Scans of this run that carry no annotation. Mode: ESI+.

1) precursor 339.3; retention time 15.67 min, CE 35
210.2  27
211.3  54
212.3  27
252.5  3
253.3  7
254.3  8
280.5  24
281.3  100
282.3  100

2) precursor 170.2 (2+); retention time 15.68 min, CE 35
58.0  28
59.0  52
60.1  39
61.0  16
72.1  2
141.6  16
142.4  7
182.0  3
183.3  4
185.6  2
211.3  3
212.3  3
226.4  4
238.6  2
239.5  7
240.4  12
241.3  4
252.5  13
253.2  64
254.3  100
255.3  31
256.4  7
268.3  6
270.5  3
281.4  12
282.3  37
283.3  21
284.2  11
285.3  2

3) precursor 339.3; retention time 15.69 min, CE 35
210.2  57
211.2  14
252.3  9
253.3  3
280.3  100
281.3  41

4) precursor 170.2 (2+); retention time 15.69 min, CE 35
58.0  26
59.0  37
60.1  24
140.9  12
182.2  4
210.2  6
238.4  12
239.4  5
252.3  100
253.3  39
266.2  6
280.3  37
281.4  18

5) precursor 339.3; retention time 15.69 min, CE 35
210.2  31
211.2  39
252.3  3
253.3  8
280.4  42
281.3  100

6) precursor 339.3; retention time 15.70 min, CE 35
210.2  28
211.3  54
212.2  26
252.3  2
253.3  8
254.4  8
280.4  25
281.3  98
282.3  100

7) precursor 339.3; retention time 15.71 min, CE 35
210.2  54
211.2  14
252.3  8
253.4  3
280.3  100
281.3  39

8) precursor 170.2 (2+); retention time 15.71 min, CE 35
58.1  25
59.0  34
60.0  20
61.2  2
113.0  5
140.6  12
141.3  2
182.1  3
210.2  6
238.3  14
239.4  4
252.3  100
253.2  36
266.3  7
267.2  2
268.2  2
280.3  31
281.3  14
282.5  3

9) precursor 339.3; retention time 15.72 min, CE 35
210.2  33
211.2  34
252.3  3
253.4  7
280.3  39
281.3  100

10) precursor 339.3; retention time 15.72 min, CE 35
210.2  26
211.3  53
212.2  26
253.3  8
254.4  7
280.4  23
281.3  94
282.3  100

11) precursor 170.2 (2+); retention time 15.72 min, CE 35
58.0  29
59.1  51
60.1  36
61.1  13
113.3  2
141.5  10
142.2  7
183.2  4
184.2  4
211.1  3
212.4  3
239.2  5
240.3  8
241.3  4
252.5  12
253.3  55
254.3  100
255.3  38
256.2  5
267.3  4
268.4  10
269.4  4
281.2  15
282.3  34
283.4  17
284.4  7

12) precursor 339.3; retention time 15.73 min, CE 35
210.2  56
211.2  16
252.3  8
253.4  3
280.3  100
281.3  45

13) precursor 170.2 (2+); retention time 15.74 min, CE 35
58.1  26
59.1  37
60.0  19
140.7  12
141.3  3
182.2  3
210.2  4
238.2  13
239.3  4
252.2  100
253.2  36
266.3  8
267.3  2
280.3  27
281.3  13
282.5  3

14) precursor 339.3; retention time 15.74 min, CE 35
210.3  31
211.3  33
252.3  3
253.4  8
280.3  39
281.3  100

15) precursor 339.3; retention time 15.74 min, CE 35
210.2  22
211.2  44
212.3  24
253.3  7
254.4  7
280.5  22
281.3  67
282.3  100

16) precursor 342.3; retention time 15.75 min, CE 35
210.2  9
211.2  32
212.3  38
213.3  16
253.2  3
254.3  7
255.4  6
280.5  3
281.4  20
282.3  77
283.3  100

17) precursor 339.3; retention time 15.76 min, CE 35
210.2  58
211.3  16
252.3  7
253.4  3
280.3  100
281.3  43

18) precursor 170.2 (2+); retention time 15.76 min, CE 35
58.1  23
59.0  35
60.1  21
61.1  2
72.2  2
140.7  11
141.3  3
182.1  3
210.2  4
238.2  17
239.2  5
252.3  100
253.2  32
266.3  7
267.3  2
268.4  2
280.3  37
281.2  15
282.3  3

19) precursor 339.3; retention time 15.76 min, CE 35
210.2  31
211.2  35
252.4  4
253.3  8
280.4  50
281.3  100

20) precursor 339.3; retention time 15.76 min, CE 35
210.2  28
211.3  56
212.3  22
253.3  9
254.4  7
280.4  24
281.3  99
282.3  100

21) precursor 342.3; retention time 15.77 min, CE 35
210.2  7
211.3  27
212.3  34
213.2  16
253.3  2
254.3  6
255.4  6
281.5  22
282.3  64
283.3  100

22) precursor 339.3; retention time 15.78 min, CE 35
210.2  46
211.2  12
252.4  7
253.4  3
280.3  100
281.3  41

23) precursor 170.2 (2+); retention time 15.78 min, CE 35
58.1  30
59.1  40
60.1  26
112.8  2
140.6  8
141.2  5
182.2  6
210.3  6
238.2  40
239.3  14
252.3  100
253.3  39
266.2  9
268.3  2
280.3  38
281.3  19
282.4  3
283.5  2

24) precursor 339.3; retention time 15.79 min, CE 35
210.2  27
211.2  27
252.5  4
253.4  6
280.3  41
281.2  100

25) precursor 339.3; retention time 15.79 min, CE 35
210.2  12
211.3  24
212.2  18
253.3  5
254.3  5
280.4  9
281.3  54
282.3  100

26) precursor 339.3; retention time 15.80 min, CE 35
210.2  32
211.3  9
252.3  7
253.4  2
280.3  100
281.3  43

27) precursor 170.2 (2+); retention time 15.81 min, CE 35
58.1  36
59.0  50
60.1  19
72.1  2
112.8  4
140.6  8
141.2  3
182.2  3
210.2  5
238.2  100
239.3  36
252.3  81
253.2  21
266.2  6
268.2  2
269.4  2
280.2  31
281.3  15
282.4  4

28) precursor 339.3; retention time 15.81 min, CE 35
210.2  17
211.2  19
252.5  3
253.4  3
280.4  38
281.3  100

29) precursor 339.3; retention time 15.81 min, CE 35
210.2  11
211.2  20
212.2  11
253.3  3
254.3  4
280.5  16
281.3  67
282.3  100

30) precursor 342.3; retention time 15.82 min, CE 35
210.3  4
211.3  13
212.2  14
213.3  7
254.3  3
255.3  4
281.5  18
282.3  66
283.3  100

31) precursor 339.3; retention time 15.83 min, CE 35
210.2  23
211.3  6
252.3  4
280.3  100
281.2  48

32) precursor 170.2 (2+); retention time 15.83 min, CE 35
58.1  27
59.0  37
60.1  10
140.7  4
238.3  100
239.3  35
252.2  46
253.3  14
280.3  15
281.1  7

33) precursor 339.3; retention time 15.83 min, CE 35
210.2  12
211.2  12
253.4  4
280.3  32
281.3  100

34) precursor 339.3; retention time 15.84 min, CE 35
210.2  7
211.2  13
212.2  8
253.3  2
254.3  3
280.4  10
281.3  54
282.3  100

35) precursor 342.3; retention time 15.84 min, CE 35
210.2  3
211.2  9
212.3  11
213.2  5
254.3  3
255.4  3
281.4  17
282.3  66
283.2  100

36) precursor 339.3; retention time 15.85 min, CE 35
210.2  17
211.2  5
252.3  4
280.3  100
281.2  47

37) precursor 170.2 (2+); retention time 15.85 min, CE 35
58.0  24
59.1  32
60.1  8
140.6  4
238.2  100
239.3  35
252.3  27
253.3  9
266.2  2
280.3  10
281.4  7

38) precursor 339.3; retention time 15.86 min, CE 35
210.3  7
211.3  9
253.4  3
280.3  30
281.3  100

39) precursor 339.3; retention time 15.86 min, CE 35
210.2  5
211.2  9
212.3  5
253.3  2
254.4  3
280.5  15
281.3  63
282.3  100

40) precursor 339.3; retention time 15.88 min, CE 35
210.2  11
211.2  3
252.3  3
280.3  100
281.3  40

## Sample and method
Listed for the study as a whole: Physcomitrium patens, blank sample
Instrument: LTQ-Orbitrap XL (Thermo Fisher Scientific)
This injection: organism: Physcomitrium patens; tissue: gametophore; treatment: 14C treatment; strain: Gransden
Title: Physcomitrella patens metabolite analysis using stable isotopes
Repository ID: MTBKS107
